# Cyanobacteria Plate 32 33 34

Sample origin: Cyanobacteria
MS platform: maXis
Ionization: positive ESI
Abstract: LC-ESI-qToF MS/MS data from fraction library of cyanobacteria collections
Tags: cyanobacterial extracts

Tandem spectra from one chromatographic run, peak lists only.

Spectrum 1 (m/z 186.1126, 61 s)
[124.9919,330]
[125.9894,466]
[133.9974,217]
[136.9203,298]
[137.9285,295]
[144.9874,259]
[145.9885,368]
[153.9599,856]
[154.9933,1000]
[155.9558,287]
[155.9902,542]
[156.9890,224]
[167.9385,387]
[169.9324,283]

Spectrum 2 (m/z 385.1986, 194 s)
[203.1040,1000]
[204.1068,204]
[221.1153,115]
[385.1988,34]

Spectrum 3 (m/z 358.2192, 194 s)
[123.1199,53]
[135.1141,130]
[163.1117,146]
[165.1274,70]
[181.1227,1000]
[279.1242,56]

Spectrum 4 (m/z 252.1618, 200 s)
[122.0624,140]
[131.0446,135]
[136.0767,127]
[146.0592,270]
[148.0784,224]
[178.0870,1000]
[178.1217,151]
[179.0904,187]
[180.1378,104]
[190.1226,123]
[233.1546,141]
[234.1494,990]
[235.1530,196]
[252.1582,213]

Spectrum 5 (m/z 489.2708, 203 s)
[254.1014,100]
[256.1308,1000]
[257.1346,215]

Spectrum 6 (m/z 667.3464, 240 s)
[191.1020,44]
[343.2287,39]
[345.1677,1000]
[346.1719,170]
[347.1767,38]
[437.1934,197]
[438.1915,76]
[439.1938,33]
[667.3400,36]

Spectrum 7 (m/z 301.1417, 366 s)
[162.9745,55]
[301.1400,1000]

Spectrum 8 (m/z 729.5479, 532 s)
[729.4524,30]
[729.5462,1000]

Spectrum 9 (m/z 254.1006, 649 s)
[172.0983,1000]
[173.1008,114]
[194.0804,33]
[254.1007,304]

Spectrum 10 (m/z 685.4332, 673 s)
[496.2680,54]
[685.4316,1000]
